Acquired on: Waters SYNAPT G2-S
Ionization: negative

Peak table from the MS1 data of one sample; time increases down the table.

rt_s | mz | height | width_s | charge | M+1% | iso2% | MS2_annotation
643 | 277.1469 | 1.0e3 | 26 | - | - | - |
645 | 295.6086 | 1.1e4 | 23 | 2 | 31 | - |
645 | 751.3769 | 8.3e3 | 12 | 1 | 43 | - |
645 | 336.1592 | 1.3e3 | 48 | - | - | - |
645 | 287.6112 | 1.1e3 | 17 | - | - | - |
647 | 341.0138 | 4.2e3 | 112 | 1 | 22 | - |
647 | 481.1447 | 2.6e3 | 11 | 1 | 28 | - |
647 | 507.1439 | 2.5e3 | 17 | 1 | 39 | - |
647 | 592.2229 | 2.3e3 | 25 | - | - | - |
647 | 295.0092 | 1.8e3 | 22 | - | - | - |
649 | 296.6164 | 2.1e5 | 25 | 2 | 28 | - |
649 | 616.2205 | 5.1e4 | 32 | 1 | 27 | 13 |
649 | 496.2713 | 5.9e3 | 34 | 1 | 24 | - |
649 | 632.1944 | 4.9e3 | 30 | 1 | 30 | 23 |
649 | 492.2415 | 3.3e3 | 9 | - | - | - |
649 | 614.2038 | 3.1e3 | 29 | - | - | - |
649 | 173.1183 | 3.0e3 | 56 | - | - | - |
649 | 686.1823 | 2.0e3 | 15 | 1 | 53 | - |
649 | 684.2072 | 1.9e3 | 48 | - | - | - |
649 | 253.0718 | 1.2e3 | 34 | - | - | - |
653 | 498.2872 | 5.3e3 | 11 | 1 | 31 | - |
653 | 185.1181 | 1.1e3 | 60 | - | - | - |
653 | 752.1944 | 9.3e2 | 31 | - | - | - |
655 | 514.2823 | 1.0e5 | 9 | 1 | 28 | 7 |
655 | 594.2388 | 4.8e4 | 40 | - | - | - |
655 | 271.0823 | 1.3e4 | 27 | 1 | 27 | 9 |
655 | 596.2383 | 6.4e3 | 46 | - | - | - |
655 | 309.1005 | 5.4e3 | 9 | - | - | - |
655 | 215.1291 | 2.8e3 | 13 | - | - | - |
655 | 582.2698 | 2.1e3 | 6 | - | - | - |
655 | 317.0880 | 1.3e3 | 29 | - | - | - |
655 | 575.3460 | 1.3e3 | 19 | - | - | - |
657 | 749.3609 | 7.6e3 | 9 | 1 | 45 | - |
657 | 291.1625 | 1.0e3 | 40 | - | - | - |
659 | 241.1051 | 1.6e3 | 22 | - | - | - |
659 | 243.1599 | 1.5e3 | 47 | - | - | - |
661 | 595.2417 | 1.3e4 | 44 | - | - | - |
661 | 510.2509 | 8.7e3 | 9 | - | - | - |
661 | 597.2384 | 1.5e3 | 42 | 1 | 38 | - |
663 | 329.0689 | 2.9e3 | 29 | 1 | 33 | - |
666 | 329.2325 | 2.6e3 | 9 | - | - | - |
668 | 431.2267 | 1.7e4 | 9 | 1 | 31 | 6 |
668 | 453.2092 | 2.6e3 | 9 | - | - | - |
668 | 327.2166 | 9.7e2 | 40 | - | - | - |
672 | 229.1437 | 1.9e3 | 8 | - | - | - |
672 | 235.1005 | 1.8e3 | 6 | - | - | - |
672 | 421.2249 | 1.2e3 | 47 | - | - | - |
674 | 262.9756 | 2.3e3 | 11 | - | - | - |
674 | 401.2163 | 1.4e3 | 7 | - | - | - |
674 | 305.1777 | 1.2e3 | 33 | - | - | - |
674 | 389.0357 | 1.1e3 | 72 | - | - | - |
674 | 246.9811 | 9.6e2 | 15 | - | - | - |
676 | 619.3351 | 1.5e3 | 15 | - | - | - |
676 | 261.9941 | 1.0e3 | 15 | - | - | - |
681 | 619.2860 | 3.3e3 | 74 | 1 | 38 | - |
681 | 199.1337 | 1.6e3 | 49 | - | - | - |
683 | 255.1210 | 2.6e3 | 38 | - | - | - |
683 | 498.2874 | 2.0e3 | 19 | - | - | - |
683 | 499.2917 | 1.1e3 | 19 | - | - | - |
685 | 571.2863 | 9.7e3 | 70 | - | - | - | LPI 16:0, C25H49O12P [M-H]-
685 | 187.1339 | 5.4e3 | 43 | 1 | 16 | - |
685 | 315.1801 | 2.4e3 | 15 | - | - | - |
685 | 621.3012 | 1.9e3 | 78 | 1 | 48 | - |
685 | 227.1285 | 1.6e3 | 15 | - | - | - |
685 | 573.3307 | 1.2e3 | 29 | - | - | - |
685 | 211.1333 | 1.2e3 | 19 | - | - | - |
687 | 415.2323 | 4.8e3 | 9 | - | - | - |
687 | 476.2452 | 1.4e3 | 17 | - | - | - |
687 | 571.0740 | 1.3e3 | 44 | - | - | - |
687 | 573.2916 | 1.0e3 | 49 | - | - | - |
691 | 483.2710 | 6.4e3 | 57 | 1 | 27 | 14 |
691 | 243.1594 | 2.7e3 | 9 | - | - | - |
691 | 289.9857 | 2.2e3 | 7 | - | - | - |
691 | 223.0281 | 1.2e3 | 9 | - | - | - |
691 | 639.2755 | 9.9e2 | 55 | - | - | - |
693 | 285.2065 | 1.7e3 | 25 | - | - | - |
693 | 202.1526 | 1.2e3 | 34 | - | - | - |
693 | 343.2298 | 1.2e3 | 65 | - | - | - |
695 | 572.2899 | 3.1e3 | 72 | - | - | - |
695 | 362.2360 | 2.3e3 | 48 | - | - | - |
695 | 209.1549 | 2.2e3 | 6 | - | - | - |
695 | 238.0101 | 1.0e3 | 10 | - | - | - |
695 | 283.1909 | 9.5e2 | 59 | - | - | - |
697 | 597.3019 | 1.5e4 | 80 | 1 | 30 | - | LPI 18:1, C27H51O12P [M-H]-
697 | 285.9915 | 4.0e3 | 11 | - | - | - |
697 | 326.1865 | 1.1e3 | 47 | - | - | - |
697 | 524.2756 | 9.9e2 | 10 | 1 | 35 | - |
699 | 511.1082 | 1.2e4 | 89 | 1 | 42 | 22 |
699 | 331.2474 | 1.6e3 | 17 | - | - | - |
701 | 193.0870 | 6.0e3 | 13 | - | - | - |
701 | 329.1959 | 1.6e3 | 11 | - | - | - |
701 | 427.2175 | 1.5e3 | 59 | - | - | - |
704 | 325.1835 | 4.0e3 | 68 | - | - | - |
704 | 493.0976 | 2.5e3 | 89 | 1 | 46 | - |
704 | 665.2898 | 1.1e3 | 49 | - | - | - |
706 | 293.1775 | 8.6e3 | 15 | 1 | 16 | - |
706 | 341.0029 | 5.6e3 | 11 | 1 | 10 | - |
706 | 221.1549 | 5.5e3 | 9 | - | - | - |
706 | 269.1355 | 3.3e3 | 36 | - | - | - |
706 | 241.1441 | 2.9e3 | 9 | - | - | - |
706 | 257.1758 | 2.8e3 | 9 | - | - | - |
706 | 207.1388 | 2.6e3 | 9 | - | - | - |
706 | 197.1546 | 2.3e3 | 9 | - | - | - |
706 | 309.1702 | 2.2e3 | 9 | - | - | - |
706 | 361.1632 | 2.0e3 | 9 | - | - | - |
706 | 299.1857 | 1.2e3 | 13 | - | - | - |
708 | 201.1494 | 7.4e3 | 44 | - | - | - |
708 | 303.9811 | 2.5e3 | 8 | - | - | - |
708 | 343.2108 | 1.6e3 | 15 | - | - | - |
708 | 653.2975 | 1.2e3 | 31 | - | - | - |
708 | 559.3017 | 1.1e3 | 49 | - | - | - |
710 | 215.1651 | 6.8e3 | 57 | 1 | 17 | - |
710 | 339.9827 | 2.7e3 | 6 | - | - | - |
710 | 280.9824 | 2.1e3 | 8 | - | - | - |
710 | 451.1421 | 1.6e3 | 34 | - | - | - |
710 | 296.9771 | 1.4e3 | 23 | - | - | - |
712 | 447.1323 | 5.1e4 | 9 | 1 | 19 | 4 |
712 | 315.2531 | 1.0e4 | 9 | 1 | 20 | - |
712 | 515.1193 | 3.8e3 | 9 | - | - | - |
712 | 443.2784 | 1.5e3 | 11 | - | - | - |
712 | 383.2392 | 1.1e3 | 9 | - | - | - |
712 | 435.2506 | 9.9e2 | 73 | - | - | - |
714 | 551.0662 | 1.6e3 | 32 | - | - | - |
717 | 345.1007 | 3.8e3 | 25 | - | - | - |
717 | 288.9909 | 3.3e3 | 9 | - | - | - |
717 | 319.9768 | 3.0e3 | 11 | - | - | - |
717 | 195.1390 | 2.2e3 | 7 | - | - | - |
717 | 335.9878 | 2.2e3 | 9 | - | - | - |
717 | 227.1650 | 1.9e3 | 67 | - | - | - |
717 | 213.1493 | 1.7e3 | 67 | - | - | - |
717 | 255.0512 | 1.1e3 | 27 | - | - | - |
717 | 489.1164 | 9.4e2 | 57 | - | - | - |
719 | 273.0616 | 1.5e3 | 29 | - | - | - |
719 | 363.1803 | 1.3e3 | 11 | - | - | - |
721 | 433.1316 | 4.8e4 | 61 | 1 | 36 | 14 |
721 | 271.1911 | 3.5e3 | 8 | - | - | - |
721 | 313.2375 | 2.3e3 | 47 | 1 | 26 | - |
721 | 487.1183 | 1.5e3 | 40 | - | - | - |
723 | 194.0822 | 1.7e4 | 8 | - | - | - |
723 | 479.1364 | 1.7e4 | 63 | 1 | 44 | - |
723 | 288.6188 | 3.0e3 | 70 | 2 | 39 | - |
723 | 390.9996 | 1.3e3 | 19 | - | - | - |
723 | 577.2735 | 1.2e3 | 48 | 1 | 21 | - |
723 | 288.0069 | 1.2e3 | 10 | - | - | - |
723 | 410.2373 | 9.7e2 | 15 | - | - | - |
725 | 353.9786 | 3.1e3 | 9 | - | - | - |
725 | 612.3280 | 2.7e3 | 11 | 1 | 40 | - |
725 | 578.2435 | 1.3e3 | 51 | - | - | - |
725 | 552.3056 | 1.0e3 | 13 | - | - | - |
727 | 509.2866 | 1.5e4 | 46 | 1 | 29 | 6 |
727 | 283.1522 | 2.6e3 | 45 | 1 | 16 | - |
727 | 311.2217 | 1.4e3 | 57 | - | - | - |
727 | 330.9796 | 1.3e3 | 11 | - | - | - |
727 | 362.0598 | 1.3e3 | 7 | - | - | - |
727 | 230.1840 | 1.0e3 | 67 | - | - | - |
731 | 388.2516 | 3.7e3 | 40 | 1 | 30 | - |
731 | 262.0097 | 1.8e3 | 11 | - | - | - |
733 | 588.3289 | 2.3e3 | 9 | - | - | - |
733 | 368.9755 | 1.8e3 | 15 | - | - | - |
733 | 500.2755 | 1.8e3 | 9 | - | - | - |
733 | 391.2497 | 9.8e2 | 47 | - | - | - |
733 | 367.2148 | 9.6e2 | 29 | - | - | - |
735 | 564.3283 | 3.7e3 | 11 | 1 | 27 | - |
735 | 379.0750 | 2.6e3 | 8 | - | - | - |
735 | 346.9742 | 2.3e3 | 19 | - | - | - |
735 | 327.2171 | 1.6e3 | 25 | - | - | - |
735 | 504.3076 | 1.4e3 | 11 | - | - | - |
737 | 285.2071 | 2.7e3 | 9 | - | - | - |
737 | 377.1967 | 1.8e3 | 9 | - | - | - |
737 | 477.1961 | 1.0e3 | 83 | - | - | - |
739 | 297.1676 | 2.1e3 | 59 | - | - | - |
739 | 849.2595 | 1.1e3 | 15 | 1 | 76 | 43 |
742 | 481.1361 | 3.3e3 | 61 | - | - | - |
742 | 956.2010 | 2.8e3 | 34 | 1 | 65 | - |
742 | 878.2240 | 1.9e3 | 13 | 1 | 65 | 44 |
742 | 338.0034 | 1.5e3 | 9 | - | - | - |
742 | 390.0896 | 9.5e2 | 7 | - | - | - |
744 | 667.3052 | 2.9e3 | 82 | - | - | - |
744 | 585.3021 | 2.1e3 | 59 | - | - | - |
744 | 534.0633 | 1.8e3 | 13 | - | - | - |
744 | 790.2932 | 1.6e3 | 21 | 1 | 58 | - |
744 | 535.0639 | 1.1e3 | 7 | - | - | - |
744 | 321.2195 | 1.0e3 | 68 | - | - | - |
746 | 315.2534 | 1.6e4 | 8 | 1 | 18 | - |
746 | 540.3287 | 3.5e3 | 17 | - | - | - |
746 | 480.3081 | 2.7e3 | 17 | - | - | - |
746 | 465.0524 | 2.6e3 | 8 | - | - | - |
746 | 383.2408 | 1.9e3 | 15 | - | - | - |
746 | 366.0350 | 1.5e3 | 6 | - | - | - |
746 | 379.2102 | 1.4e3 | 8 | - | - | - |
746 | 376.0754 | 1.3e3 | 8 | - | - | - |
746 | 361.1650 | 1.1e3 | 23 | - | - | - |
748 | 229.1806 | 5.4e3 | 67 | - | - | - |
748 | 514.1082 | 1.1e3 | 17 | - | - | - |
750 | 293.1786 | 2.6e4 | 15 | 1 | 12 | 2 |
750 | 271.2273 | 6.7e3 | 69 | - | - | - |
750 | 294.1813 | 3.6e3 | 17 | - | - | - |
750 | 507.1498 | 1.4e3 | 36 | 1 | 50 | - |
750 | 450.1647 | 1.2e3 | 40 | - | - | - |
752 | 524.2770 | 1.1e4 | 9 | 1 | 30 | 5 |
752 | 277.1435 | 8.8e3 | 7 | - | - | - |
752 | 800.2459 | 1.6e3 | 27 | - | - | - |
752 | 592.2626 | 1.2e3 | 11 | - | - | - |
752 | 668.3079 | 1.1e3 | 59 | - | - | - |
755 | 500.2766 | 8.1e3 | 11 | 1 | 22 | - |
755 | 476.2762 | 6.3e3 | 11 | - | - | - |
755 | 680.3720 | 1.0e3 | 7 | - | - | - |
755 | 304.2019 | 1.0e3 | 59 | - | - | - |
757 | 431.1520 | 1.7e4 | 36 | 1 | 40 | 15 |
757 | 456.0871 | 1.6e4 | 27 | 1 | 43 | 21 |
757 | 449.1624 | 2.9e3 | 36 | - | - | - |
757 | 493.2609 | 2.2e3 | 36 | 1 | 27 | 15 |
757 | 564.3280 | 1.6e3 | 13 | - | - | - |
757 | 329.0699 | 1.2e3 | 32 | - | - | - |
759 | 295.2271 | 4.6e3 | 8 | - | - | - |
759 | 311.1831 | 1.6e3 | 51 | - | - | - |
759 | 377.1687 | 9.7e2 | 17 | - | - | - |
759 | 391.2519 | 9.5e2 | 51 | - | - | - |
761 | 269.2116 | 4.3e3 | 40 | - | - | - |
761 | 624.3490 | 2.8e3 | 10 | 1 | 24 | - |
761 | 255.1964 | 2.0e3 | 71 | - | - | - |
761 | 788.3587 | 1.7e3 | 27 | 1 | 76 | 40 |
761 | 233.1548 | 1.7e3 | 11 | - | - | - |
761 | 490.0829 | 1.6e3 | 9 | - | - | - |
761 | 694.3888 | 1.1e3 | 11 | - | - | - |
761 | 526.3024 | 9.7e2 | 38 | - | - | - |
763 | 221.1546 | 1.2e4 | 6 | - | - | - |
763 | 339.1992 | 6.5e3 | 49 | 1 | 22 | - |
763 | 473.0889 | 3.5e3 | 38 | 1 | 42 | 44 |
763 | 177.0741 | 2.1e3 | 38 | - | - | - |
763 | 801.2494 | 1.6e3 | 31 | - | - | - |
763 | 263.1316 | 1.4e3 | 31 | - | - | - |
763 | 720.4065 | 1.3e3 | 9 | - | - | - |
763 | 852.5680 | 1.1e3 | 38 | - | - | - |
763 | 312.1320 | 1.0e3 | 61 | - | - | - |
765 | 243.1962 | 4.4e3 | 65 | 1 | 19 | - |
765 | 241.1806 | 1.9e3 | 72 | - | - | - |
765 | 291.1600 | 1.9e3 | 13 | - | - | - |
765 | 437.2659 | 1.8e3 | 49 | - | - | - |
765 | 271.0822 | 1.4e3 | 27 | - | - | - |
765 | 650.3659 | 1.1e3 | 13 | - | - | - |
769 | 373.1653 | 3.9e5 | 33 | 1 | 29 | 9 |
769 | 419.1701 | 5.7e4 | 36 | 1 | 27 | 11 |
769 | 568.2653 | 2.6e3 | 27 | 1 | 36 | - |
769 | 253.0718 | 2.1e3 | 34 | - | - | - |
769 | 195.0846 | 1.5e3 | 27 | - | - | - |
769 | 729.3257 | 1.4e3 | 27 | 1 | 67 | - |
769 | 341.2142 | 1.1e3 | 43 | - | - | - |
769 | 536.2147 | 1.0e3 | 23 | - | - | - |
769 | 377.1626 | 9.8e2 | 9 | - | - | - |
771 | 524.2971 | 9.7e3 | 72 | - | - | - | C24H47NO9P-
771 | 479.0685 | 3.9e3 | 11 | 1 | 25 | - |
771 | 307.1940 | 2.7e3 | 51 | - | - | - |
771 | 544.2653 | 2.5e3 | 11 | - | - | - |
771 | 469.0268 | 2.0e3 | 15 | - | - | - |
771 | 789.2912 | 1.9e3 | 23 | - | - | - |
771 | 418.9716 | 1.2e3 | 17 | - | - | - |
771 | 638.3641 | 1.2e3 | 9 | - | - | - |
771 | 373.1938 | 1.1e3 | 15 | - | - | - |
771 | 396.9706 | 1.1e3 | 11 | - | - | - |
771 | 357.1340 | 9.8e2 | 40 | - | - | - |
773 | 452.2765 | 2.7e4 | 6 | - | - | - | LPE 16:0, C21H44NO7P [M-H]-
773 | 555.2704 | 7.3e3 | 69 | 1 | 31 | - |
773 | 297.2426 | 6.0e3 | 49 | 1 | 23 | - |
773 | 824.5401 | 5.3e3 | 78 | 1 | 53 | - |
773 | 303.1992 | 4.9e3 | 61 | - | - | - |
773 | 546.2789 | 2.3e3 | 83 | - | - | - |
773 | 518.1150 | 1.1e3 | 6 | - | - | - |
773 | 365.2306 | 9.6e2 | 42 | - | - | - |
775 | 251.1318 | 9.2e3 | 19 | 1 | 11 | 7 |
775 | 540.3282 | 6.2e3 | 6 | 1 | 30 | - |
775 | 480.3075 | 2.9e3 | 10 | - | - | - |
775 | 277.1438 | 2.2e3 | 13 | - | - | - |
775 | 504.0987 | 2.1e3 | 17 | - | - | - |
775 | 509.1288 | 2.1e3 | 97 | - | - | - |
775 | 325.1988 | 1.4e3 | 19 | - | - | - |
777 | 525.3004 | 2.8e3 | 63 | - | - | - |
777 | 434.1331 | 2.0e3 | 23 | - | - | - |
777 | 387.1805 | 1.4e3 | 25 | - | - | - |
777 | 283.2270 | 1.3e3 | 49 | - | - | - |
777 | 776.5390 | 1.2e3 | 74 | 1 | 60 | - |
777 | 272.2307 | 1.2e3 | 27 | - | - | - |
777 | 594.2402 | 1.0e3 | 11 | - | - | - |
777 | 411.2398 | 1.0e3 | 45 | - | - | - |
779 | 478.2919 | 8.4e3 | 9 | 1 | 27 | - | LPE 18:1, C23H46NO7P [M-H]-
779 | 492.9884 | 3.8e3 | 11 | - | - | - |
779 | 337.2036 | 2.8e3 | 49 | 1 | 24 | - |
779 | 435.2035 | 1.6e3 | 21 | 1 | 37 | - |
779 | 510.1303 | 1.2e3 | 43 | - | - | - |
782 | 479.1365 | 5.9e3 | 17 | 1 | 38 | 21 |
782 | 257.2114 | 4.3e3 | 23 | - | - | - |
782 | 566.3428 | 1.7e3 | 11 | - | - | - |
782 | 774.5234 | 1.2e3 | 63 | 1 | 64 | - |
784 | 480.0424 | 3.4e3 | 9 | - | - | - |
784 | 253.2166 | 1.6e3 | 44 | - | - | - |
784 | 805.5666 | 1.2e3 | 43 | - | - | - |
784 | 435.1303 | 1.1e3 | 13 | - | - | - |
784 | 489.2748 | 9.8e2 | 34 | - | - | - |
786 | 618.1070 | 1.8e3 | 6 | - | - | - |
786 | 532.1301 | 1.5e3 | 6 | - | - | - |
786 | 270.2144 | 1.1e3 | 8 | - | - | - |
788 | 264.1603 | 3.4e3 | 9 | - | - | - |
788 | 199.1697 | 1.7e3 | 6 | - | - | - |
788 | 507.0978 | 1.6e3 | 9 | - | - | - |
788 | 437.2192 | 1.2e3 | 40 | 1 | 31 | - |
788 | 455.2648 | 9.4e2 | 17 | - | - | - |
790 | 249.1492 | 3.2e3 | 9 | - | - | - |
793 | 299.2582 | 2.1e4 | 11 | 1 | 17 | - |
793 | 367.2461 | 2.0e3 | 15 | - | - | - |
793 | 399.1823 | 1.5e3 | 11 | - | - | - |
793 | 690.1897 | 1.3e3 | 40 | - | - | - |
793 | 604.0919 | 1.2e3 | 17 | - | - | - |
793 | 416.3185 | 1.2e3 | 38 | 1 | 36 | - |
795 | 327.2321 | 1.2e4 | 21 | 1 | 18 | - |
795 | 657.2162 | 6.2e3 | 38 | 1 | 56 | - |
795 | 494.0586 | 1.9e3 | 9 | - | - | - |
795 | 631.0718 | 1.9e3 | 6 | - | - | - |
795 | 541.0078 | 1.8e3 | 8 | - | - | - |
795 | 672.1795 | 1.7e3 | 40 | - | - | - |
795 | 283.2430 | 1.6e3 | 15 | - | - | - |
795 | 395.2197 | 1.1e3 | 11 | - | - | - |
795 | 367.2431 | 1.0e3 | 25 | - | - | - |
795 | 718.1847 | 9.5e2 | 42 | - | - | - |
795 | 593.0771 | 9.5e2 | 8 | - | - | - |
797 | 632.1238 | 1.5e3 | 13 | - | - | - |
799 | 611.2111 | 2.2e4 | 32 | 1 | 54 | 27 |
799 | 584.3897 | 9.7e2 | 25 | - | - | - |
801 | 762.5037 | 4.5e4 | 25 | 1 | 44 | 14 | PE 38:6, C43H74NO8P [M-H]-
801 | 621.0125 | 3.5e3 | 7 | - | - | - |
801 | 689.1879 | 2.0e3 | 38 | - | - | - |
801 | 493.0966 | 1.3e3 | 45 | - | - | - |
803 | 800.5399 | 1.0e4 | 63 | 1 | 48 | - | PC 34:3, C42H78NO8P [M+HCOO]-
803 | 740.5190 | 3.7e3 | 61 | - | - | - |
803 | 830.4904 | 3.6e3 | 29 | 1 | 49 | 20 |
803 | 608.0668 | 1.7e3 | 9 | - | - | - |
803 | 447.1851 | 1.3e3 | 19 | - | - | - |
807 | 671.1779 | 2.8e3 | 42 | - | - | - |
807 | 862.4273 | 2.4e3 | 19 | 1 | 50 | 21 |
807 | 619.2862 | 1.9e3 | 38 | 1 | 46 | - |
807 | 648.3408 | 1.4e3 | 15 | 1 | 48 | - |
807 | 734.4733 | 1.4e3 | 15 | 1 | 56 | - |
807 | 805.5737 | 1.3e3 | 36 | - | - | - |
807 | 285.2430 | 1.3e3 | 71 | - | - | - |
809 | 788.5189 | 2.1e4 | 21 | 1 | 49 | - | PE 40:7, C45H76NO8P [M-H]-
809 | 116.9285 | 1.2e4 | 97 | - | - | - |
809 | 223.0278 | 6.0e3 | 17 | 1 | 23 | - |
809 | 874.4851 | 5.1e3 | 34 | 1 | 48 | 21 |
809 | 507.1494 | 2.1e3 | 41 | - | - | - |
809 | 870.5418 | 1.9e3 | 42 | - | - | - |
809 | 717.1831 | 1.7e3 | 40 | - | - | - |
809 | 888.4440 | 1.6e3 | 17 | 1 | 49 | - |
809 | 509.1699 | 1.5e3 | 25 | 1 | 49 | - |
811 | 480.3078 | 3.2e4 | 6 | 1 | 27 | - |
811 | 898.4844 | 2.2e3 | 21 | 1 | 66 | 32 |
811 | 830.5833 | 2.0e3 | 44 | - | - | - |
811 | 429.2845 | 2.0e3 | 8 | - | - | - |
811 | 856.5055 | 2.0e3 | 23 | - | - | - |
811 | 900.4979 | 1.5e3 | 27 | 1 | 44 | - |
811 | 769.5524 | 1.1e3 | 40 | - | - | - |
811 | 872.4687 | 1.0e3 | 45 | 1 | 80 | - |
811 | 414.1884 | 1.0e3 | 103 | 1 | 36 | - |
813 | 802.5555 | 5.0e4 | 55 | 1 | 44 | 12 |
813 | 826.5554 | 1.8e4 | 29 | 1 | 44 | - |
813 | 742.5348 | 1.4e4 | 59 | 1 | 42 | 12 |
813 | 766.5347 | 1.0e4 | 36 | 1 | 41 | - |
813 | 748.4612 | 3.5e3 | 72 | - | - | - |
813 | 216.8534 | 1.9e3 | 50 | - | - | - |
813 | 117.9287 | 1.9e3 | 67 | - | - | - |
813 | 741.5236 | 1.8e3 | 38 | - | - | - |
813 | 194.9054 | 1.3e3 | 32 | - | - | - |
813 | 770.5641 | 9.3e2 | 42 | - | - | - |
815 | 805.5277 | 3.4e3 | 9 | 1 | 43 | 23 |
815 | 99.9259 | 1.5e3 | 93 | - | - | - |
815 | 922.5445 | 1.3e3 | 13 | 1 | 55 | - |
815 | 609.2336 | 1.1e3 | 38 | - | - | - |
817 | 427.1580 | 2.3e3 | 7 | - | - | - |
817 | 899.4920 | 1.1e3 | 11 | 1 | 66 | 58 |
817 | 568.3596 | 1.0e3 | 15 | - | - | - |
817 | 894.5435 | 9.9e2 | 15 | 1 | 35 | - |
820 | 271.2274 | 5.1e3 | 7 | - | - | - |
820 | 607.0907 | 1.8e3 | 13 | - | - | - |
820 | 453.2697 | 1.0e3 | 56 | - | - | - |
822 | 729.4526 | 2.5e3 | 52 | - | - | - |
822 | 872.5395 | 2.4e3 | 25 | - | - | - |
822 | 760.4874 | 2.2e3 | 15 | - | - | - |
822 | 752.5041 | 1.2e3 | 25 | - | - | - |
822 | 831.5894 | 9.8e2 | 25 | - | - | - |
824 | 337.3103 | 5.3e3 | 8 | 1 | 25 | - |
824 | 409.2428 | 4.2e3 | 74 | 1 | 40 | - |
824 | 437.2346 | 4.2e3 | 13 | 1 | 34 | - |
824 | 311.2947 | 2.4e3 | 8 | - | - | - |
824 | 407.2638 | 1.8e3 | 58 | 1 | 38 | - |
824 | 810.5048 | 1.6e3 | 11 | - | - | - |
824 | 507.2692 | 1.0e3 | 47 | - | - | - |
824 | 405.2989 | 1.0e3 | 8 | - | - | - |
824 | 752.5187 | 9.8e2 | 21 | 1 | 61 | - |
826 | 303.2318 | 7.8e3 | 6 | - | - | - |
826 | 411.2196 | 3.3e3 | 11 | - | - | - |
826 | 455.2486 | 1.6e3 | 25 | 1 | 39 | - |
826 | 403.1574 | 1.6e3 | 11 | - | - | - |
